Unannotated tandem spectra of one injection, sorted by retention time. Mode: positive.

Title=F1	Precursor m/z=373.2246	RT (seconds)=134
|Mass|Relative intensity|
|-----|-----|
|355.282|999|
|313.206|217|
|301.141|145|
|331.216|127|
|301.213|104|
|373.222|69|
|355.212|22|
END

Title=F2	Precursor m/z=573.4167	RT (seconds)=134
|Mass|Relative intensity|
|-----|-----|
|573.416|999|
|355.283|415|
|435.377|321|
|313.207|102|
|435.167|102|
|317.185|90|
|435.305|88|
|471.193|84|
|331.217|62|
|373.225|56|
|453.187|54|
|301.140|39|
|435.271|37|
|229.006|35|
|373.269|31|
|301.217|29|
|435.195|21|
|417.336|21|
|165.031|21|
|355.235|19|
|373.248|19|
|373.179|19|
END

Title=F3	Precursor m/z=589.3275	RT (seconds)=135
|Mass|Relative intensity|
|-----|-----|
|589.328|999|
|59.063|125|
|573.418|54|
|587.455|11|
|311.257|9|
|531.273|8|
|355.283|7|
|573.350|7|
|435.379|6|
|471.195|5|
END

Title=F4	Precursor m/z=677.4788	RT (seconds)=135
|Mass|Relative intensity|
|-----|-----|
|677.482|999|
|589.328|942|
|589.430|413|
END

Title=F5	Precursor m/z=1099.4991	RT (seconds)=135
|Mass|Relative intensity|
|-----|-----|
|677.483|999|
|589.328|277|
|569.233|114|
|589.429|109|
|1099.506|31|
END

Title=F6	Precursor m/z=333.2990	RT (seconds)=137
|Mass|Relative intensity|
|-----|-----|
|331.211|999|
|331.147|928|
|220.124|884|
|235.146|724|
|317.187|355|
|317.112|278|
|314.147|249|
|151.096|225|
|316.253|150|
|302.245|133|
|149.023|126|
|205.099|115|
|251.144|100|
|314.280|96|
|236.122|88|
|237.158|82|
|150.025|78|
|300.265|75|
|331.258|72|
|254.991|70|
|206.090|64|
|313.276|55|
END

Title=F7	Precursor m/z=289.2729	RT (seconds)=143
|Mass|Relative intensity|
|-----|-----|
|189.126|999|
|147.078|269|
|149.094|129|
|107.070|87|
|177.128|84|
|174.102|56|
|59.065|32|
|135.130|25|
END

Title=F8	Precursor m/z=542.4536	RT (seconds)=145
|Mass|Relative intensity|
|-----|-----|
|525.376|999|
|542.453|534|
|524.372|318|
|184.073|112|
|329.208|87|
|328.205|85|
|507.367|83|
|133.086|49|
|327.202|47|
|185.077|30|
|506.369|24|
|134.089|23|
|525.216|21|
END

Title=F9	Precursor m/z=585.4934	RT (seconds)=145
|Mass|Relative intensity|
|-----|-----|
|542.451|999|
|525.374|799|
|220.177|402|
|219.174|342|
|524.372|251|
|372.230|168|
|221.182|165|
|328.206|157|
|329.207|155|
|371.225|134|
|133.085|109|
|568.452|106|
|507.369|79|
|327.202|78|
|177.111|66|
|525.437|47|
|134.090|30|
|59.062|27|
|178.115|26|
|542.383|22|
|89.060|21|
END

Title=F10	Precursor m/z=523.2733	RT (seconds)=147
|Mass|Relative intensity|
|-----|-----|
|501.376|999|
|496.419|319|
|283.175|120|
|479.392|53|
|523.270|45|
END

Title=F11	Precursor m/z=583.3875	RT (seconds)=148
|Mass|Relative intensity|
|-----|-----|
|219.174|999|
|583.384|671|
|540.446|213|
|327.200|75|
|531.273|53|
|501.373|37|
|523.421|25|
END

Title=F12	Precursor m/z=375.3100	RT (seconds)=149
|Mass|Relative intensity|
|-----|-----|
|301.140|999|
|357.301|156|
|149.023|150|
|375.307|58|
|337.218|29|
|337.280|28|
|337.150|20|
END

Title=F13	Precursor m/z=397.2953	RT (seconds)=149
|Mass|Relative intensity|
|-----|-----|
|301.143|999|
|397.293|940|
|357.301|333|
|119.086|182|
|149.024|112|
|375.314|81|
|337.214|61|
|133.064|52|
|375.164|51|
|263.125|47|
|375.215|40|
|205.088|35|
|279.091|31|
|315.241|30|
|135.078|26|
|337.163|24|
|337.294|24|
|279.161|24|
END

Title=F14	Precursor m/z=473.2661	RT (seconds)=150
|Mass|Relative intensity|
|-----|-----|
|452.396|999|
|239.150|977|
|435.369|478|
|133.086|93|
|397.292|81|
|473.268|79|
|177.112|72|
|59.063|47|
|195.123|41|
|301.142|37|
|151.094|25|
|450.952|24|
END

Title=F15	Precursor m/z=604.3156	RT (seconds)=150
|Mass|Relative intensity|
|-----|-----|
|452.394|999|
|604.315|876|
|239.148|818|
|473.326|577|
|435.368|442|
|473.267|103|
|397.288|48|
|195.122|46|
|301.146|37|
|339.205|28|
|74.096|26|
|177.110|23|
|441.326|21|
END

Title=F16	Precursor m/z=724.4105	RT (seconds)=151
|Mass|Relative intensity|
|-----|-----|
|724.410|999|
|695.360|710|
|88.113|191|
|659.287|73|
END

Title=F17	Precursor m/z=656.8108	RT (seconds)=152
|Mass|Relative intensity|
|-----|-----|
|637.305|999|
|531.275|901|
|639.312|688|
|581.241|308|
|533.280|274|
|583.249|228|
|654.331|179|
|457.350|146|
|640.316|136|
|550.381|85|
|582.244|65|
|397.198|64|
|525.183|61|
|263.128|53|
|548.300|51|
|411.181|41|
|527.181|33|
|638.308|28|
|337.024|26|
|307.120|23|
|526.179|23|
|550.308|22|
END

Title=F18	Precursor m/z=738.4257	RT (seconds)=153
|Mass|Relative intensity|
|-----|-----|
|675.262|999|
|738.423|682|
|659.285|260|
|637.304|239|
|102.128|175|
|581.245|87|
|639.313|82|
|531.277|41|
|583.245|24|
END

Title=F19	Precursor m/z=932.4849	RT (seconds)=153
|Mass|Relative intensity|
|-----|-----|
|637.305|999|
|654.330|474|
|738.422|395|
|675.262|336|
|581.243|126|
|932.472|103|
|659.286|83|
|279.156|23|
END

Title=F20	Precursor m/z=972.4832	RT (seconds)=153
|Mass|Relative intensity|
|-----|-----|
|637.304|999|
|654.331|411|
|638.312|176|
|972.480|122|
|581.242|114|
|655.338|60|
|738.425|30|
|675.262|22|
END

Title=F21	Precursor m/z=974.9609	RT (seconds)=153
|Mass|Relative intensity|
|-----|-----|
|637.307|999|
|659.287|274|
|638.312|184|
|581.244|168|
|654.333|144|
|972.478|85|
|974.956|60|
|660.291|49|
|972.981|46|
|655.336|32|
|582.245|28|
END

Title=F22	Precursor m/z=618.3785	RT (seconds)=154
|Mass|Relative intensity|
|-----|-----|
|553.260|999|
|413.322|231|
|618.373|168|
|88.112|78|
END

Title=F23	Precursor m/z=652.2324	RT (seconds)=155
|Mass|Relative intensity|
|-----|-----|
|553.257|999|
|618.380|187|
|413.326|183|
|635.298|59|
END

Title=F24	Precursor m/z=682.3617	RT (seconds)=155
|Mass|Relative intensity|
|-----|-----|
|553.258|999|
|682.361|537|
|618.382|183|
|413.324|180|
|635.293|127|
|637.305|54|
|652.322|41|
|637.334|21|
|652.425|20|
END

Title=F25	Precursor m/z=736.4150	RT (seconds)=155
|Mass|Relative intensity|
|-----|-----|
|553.255|999|
|682.363|932|
|710.399|902|
|736.415|406|
|618.377|267|
|635.292|162|
|413.322|128|
|637.293|118|
|581.253|67|
|637.324|56|
|100.113|52|
|652.422|45|
|581.228|41|
|413.359|33|
|652.303|29|
|525.199|28|
|652.361|25|
|710.576|24|
|682.273|24|
|652.441|22|
END

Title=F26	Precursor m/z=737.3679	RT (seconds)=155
|Mass|Relative intensity|
|-----|-----|
|710.400|999|
|553.258|918|
|682.366|828|
|637.312|247|
|101.108|200|
|618.370|153|
|413.322|146|
|635.290|119|
|652.425|93|
|101.072|87|
|581.249|87|
|618.405|55|
|638.299|43|
|419.179|39|
|652.317|37|
|579.224|29|
|618.393|27|
|710.454|26|
|652.346|25|
|59.062|24|
|680.199|21|
|618.474|20|
END

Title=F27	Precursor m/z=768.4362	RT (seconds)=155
|Mass|Relative intensity|
|-----|-----|
|132.138|999|
|710.401|967|
|553.260|847|
|682.366|829|
|737.403|588|
|736.276|348|
|736.426|236|
|768.435|236|
|635.297|229|
|736.399|218|
|737.362|215|
|618.385|158|
|754.286|135|
|737.260|131|
|637.296|103|
|132.116|91|
|581.244|78|
|736.514|77|
|637.323|74|
|413.316|63|
|737.469|62|
|736.375|61|
END

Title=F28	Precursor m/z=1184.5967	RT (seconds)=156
|Mass|Relative intensity|
|-----|-----|
|531.274|999|
|1184.605|493|
|548.302|179|
|397.201|48|
|637.307|45|
|710.396|36|
|737.403|35|
|682.364|31|
|553.252|30|
|411.181|24|
|119.086|23|
|768.441|21|
|654.329|20|
END

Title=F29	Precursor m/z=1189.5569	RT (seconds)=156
|Mass|Relative intensity|
|-----|-----|
|531.277|999|
|553.258|560|
|1184.604|491|
|1189.563|478|
|548.301|114|
|637.311|67|
|397.201|58|
|411.181|35|
|654.339|20|
END

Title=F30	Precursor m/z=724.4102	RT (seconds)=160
|Mass|Relative intensity|
|-----|-----|
|724.410|999|
|695.360|277|
|88.113|160|
|722.102|7|
END

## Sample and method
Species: Mus musculus
Material: retinal tissue
Genotype: Abca1/Abcg1 double knockout, cone specific
Time: 1 year old
Study: Metabolomics Workbench ST000682 - GNPS - Retinal tissue knockout to study efflux of cholesterol (AGCA1/G1 double KO - TY and LysM cre) - part II
Tags: Metabolomics Workbench, ST000682, MS analysis
